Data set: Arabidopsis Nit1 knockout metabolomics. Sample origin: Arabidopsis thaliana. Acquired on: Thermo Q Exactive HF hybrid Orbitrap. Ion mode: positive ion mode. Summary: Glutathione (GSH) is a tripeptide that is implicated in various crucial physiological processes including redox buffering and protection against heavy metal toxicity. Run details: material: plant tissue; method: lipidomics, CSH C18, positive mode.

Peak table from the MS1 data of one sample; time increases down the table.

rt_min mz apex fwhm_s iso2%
11.67 201.1640 9.6e5 2 -
11.67 193.1955 8.1e5 3 -
11.67 261.2582 7.2e5 2 -
11.67 299.2738 6.4e5 4 -
11.67 367.4085 1.5e6 4 -
11.67 737.6958 7.7e5 5 -
11.67 179.1796 7.1e5 4 -
11.67 367.3367 7.0e5 3 -
11.67 304.2137 6.0e5 3 -
11.67 165.1641 5.1e5 3 -
11.67 145.1014 5.1e5 4 -
11.68 751.7087 5.9e5 5 -
11.69 135.1170 2.2e6 2 -
11.69 745.6274 1.2e6 5 -
11.69 812.5805 9.3e5 3 -
11.69 732.6623 7.6e5 6 -
11.69 241.1955 4.6e5 5 -
11.72 214.1018 1.3e6 7 -
11.73 912.8547 3.6e6 2 -
11.73 836.8232 1.5e6 4 20
11.73 613.5716 1.2e6 3 -
11.73 891.7945 8.2e5 2 -
11.74 931.8252 1.6e6 2 22
11.74 957.8418 5.6e5 3 -
11.75 1049.9840 5.4e5 3 -
11.76 986.8650 9.9e5 4 -
11.76 409.3836 6.8e5 3 -
11.77 1041.8143 5.0e5 3 -
11.77 698.6610 4.5e6 4 17
11.77 244.7209 1.6e6 3 -
11.77 341.3208 8.4e5 3 -
11.77 599.5556 5.0e5 4 -
11.78 784.5496 2.0e6 3 14
11.78 1005.9146 1.6e6 3 -
11.78 244.9716 1.2e6 3 -
11.78 619.6185 1.1e6 4 -
11.78 999.8298 9.6e5 4 39
11.78 244.7289 9.2e5 3 -
11.78 477.4462 7.2e5 4 -
11.78 244.9797 6.9e5 3 -
11.78 381.3521 6.8e5 2 -
11.78 1048.9810 6.6e5 4 -
11.78 327.3050 5.5e5 4 -
11.78 395.3680 4.6e5 4 -
11.79 392.7784 1.5e6 3 -
11.79 545.5089 1.2e6 4 -
11.79 874.8388 8.1e5 4 -
11.79 1004.9176 6.2e5 3 -
11.81 919.8254 1.2e6 4 22
11.81 620.6223 6.4e5 4 -
11.82 226.9516 5.8e5 14 -
11.82 943.7709 5.2e5 3 -
11.82 216.9231 5.2e5 14 -
11.83 960.8969 2.2e6 4 27
11.84 966.9021 4.6e6 3 26
11.84 413.2667 2.0e6 9 -
11.84 908.8655 1.4e6 3 -
11.84 986.9135 1.2e6 7 33
11.84 971.8558 9.2e5 2 -
11.84 934.8812 7.7e5 3 -
11.84 965.8523 6.5e5 4 -
11.84 1012.9279 5.1e5 2 -
11.85 214.1020 1.3e6 16 -
11.85 214.1057 6.8e5 9 -
11.87 1018.9332 4.9e5 3 -
11.89 940.8859 5.0e6 3 28
11.89 1049.9039 4.5e6 3 34
11.89 749.6970 3.3e6 3 14
11.89 824.8230 2.6e6 3 -
11.89 850.8390 1.5e6 3 28
11.89 766.7235 1.3e6 3 18
11.89 551.5557 1.0e6 3 -
11.89 945.8415 5.6e5 4 21
11.89 1072.9680 5.0e5 3 -
11.89 261.2323 4.8e5 3 -
11.89 1065.8775 4.7e5 3 39
11.91 914.8701 3.6e6 3 -
11.91 613.5717 9.2e5 3 -
11.91 980.2803 7.3e5 2 -
11.93 141.0006 4.4e6 9 -
11.93 214.0803 1.8e6 16 -
11.94 1127.0633 1.2e6 3 32
11.94 951.2964 6.8e5 2 -
11.95 369.3522 7.2e5 4 -
11.95 812.5817 7.1e5 2 -
11.95 784.5497 6.5e5 3 -
11.95 392.7786 5.0e5 3 -
11.95 985.8723 3.5e6 3 33
11.95 864.8542 1.8e6 3 24
11.95 477.4463 9.9e5 3 -
11.95 890.8703 9.4e5 2 25
11.95 245.2252 7.7e5 3 -
11.95 341.3209 7.4e5 3 -
11.95 327.3049 6.7e5 3 -
11.95 245.4754 4.9e5 3 -
11.96 1006.9358 2.6e6 3 48
11.96 238.7208 1.0e6 3 -
11.96 238.9716 7.5e5 3 -
11.96 409.3834 7.2e5 3 -
11.96 238.7286 6.1e5 3 -
11.96 381.3520 5.5e5 3 -
11.96 189.1640 5.1e5 3 -
11.96 599.5563 5.0e5 3 -
11.96 273.2581 4.9e5 3 -
11.96 238.9793 4.7e5 3 -
11.97 217.1951 8.4e5 3 -
11.97 636.6449 8.3e5 3 -
11.97 259.2424 7.4e5 3 -
11.97 191.1795 5.7e5 3 -
11.97 531.4930 5.7e5 3 -
11.97 163.1483 4.6e5 3 -
11.98 619.6183 3.2e6 3 14
11.98 1017.2887 9.9e5 2 -
11.98 132.1385 7.0e5 21 -
11.98 921.8407 1.2e6 3 23
11.99 214.1057 6.1e5 11 -
12.00 988.8061 1.2e6 2 -
12.00 990.3039 5.4e5 2 -
12.00 987.3056 5.0e5 2 -
12.00 988.9282 8.6e5 3 31
12.00 868.6446 7.0e5 3 -
12.00 434.8254 6.8e5 3 -
12.00 545.5088 6.7e5 4 -
12.00 999.8886 5.2e5 2 -
12.01 994.9326 5.0e6 2 34
12.01 1020.9485 2.7e6 3 40
12.01 904.8850 9.3e5 3 -
12.02 1051.9195 4.7e6 3 35
12.02 1054.2977 2.9e6 2 -
12.02 766.7232 2.5e6 2 20
12.02 261.7362 8.5e5 2 -
12.02 1073.9764 8.1e5 2 -
12.02 261.9868 6.7e5 2 -
12.02 1014.9432 4.8e5 3 -
12.02 261.7450 4.6e5 2 -
12.03 968.9170 1.6e6 3 29
12.03 1024.3142 8.9e5 2 -
12.04 878.8700 9.5e5 3 26
12.04 687.6814 8.3e5 3 -
12.04 902.8698 5.1e5 5 -
12.05 1091.3080 4.8e6 2 -
12.05 121.4205 5.5e5 2 -
12.05 121.4760 4.6e5 2 -
12.06 852.8535 4.7e5 2 -
12.06 1061.8247 2.0e6 2 -
12.06 279.1527 1.4e6 12 -
12.07 1113.0111 2.0e6 3 36
12.08 214.1018 1.5e6 6 -
12.08 698.6610 2.2e6 3 19
12.08 1013.9036 1.8e6 3 -
12.08 896.6744 8.2e5 3 -
12.08 1098.3316 7.6e5 2 -
12.08 125.5881 5.8e5 2 -
12.08 125.5326 5.7e5 2 -
12.08 125.4770 4.9e5 2 -
12.09 619.6182 4.5e6 2 12
12.09 1098.8334 1.8e6 2 -
12.09 987.8875 1.6e6 2 -
12.09 636.6448 1.5e6 2 -
12.09 448.8408 1.0e6 3 -
12.09 613.5718 7.6e5 2 -
12.09 149.1326 7.0e5 3 -
12.09 897.8405 6.9e5 2 -
12.09 259.2422 6.6e5 2 -
12.09 217.1950 6.4e5 2 -
12.09 327.3050 5.7e5 3 -
12.09 189.1640 5.2e5 3 -
12.09 191.1794 4.8e5 3 -
12.09 415.4301 4.7e5 3 -
12.10 1135.3430 1.1e6 2 -
12.11 129.6447 7.3e5 2 -
12.11 129.7002 6.7e5 2 -
12.11 129.5892 6.2e5 2 -
12.11 129.7557 5.6e5 2 -
12.11 1159.8123 4.8e5 2 -
12.11 766.7233 3.5e6 2 16
12.11 1027.9194 3.0e6 2 30
12.11 1053.9351 2.1e6 2 33
12.11 1074.9955 1.9e6 2 36
12.11 932.9166 1.2e6 2 -
12.11 545.5088 8.2e5 3 -
12.11 445.3678 8.0e5 3 -
12.11 395.3678 6.5e5 2 -
12.11 255.7362 6.4e5 1 -
12.11 341.3208 6.2e5 3 -
12.11 255.9869 4.7e5 1 -
12.11 449.4148 4.6e5 2 -
12.12 1173.8520 4.1e6 2 -
12.12 687.6814 1.8e6 2 -
12.12 958.9325 5.8e5 2 -
12.13 131.1625 3.2e6 12 -
12.14 1115.0270 4.4e6 2 33
12.14 535.4307 1.2e6 3 -
12.15 1062.9943 4.8e5 2 -
12.16 1036.9800 3.8e6 2 33
12.16 996.9483 8.8e5 2 33
12.16 613.5717 5.2e5 3 -
12.17 970.9328 3.8e6 2 31
12.17 681.6343 1.3e6 3 -
12.17 619.6184 1.3e6 3 -
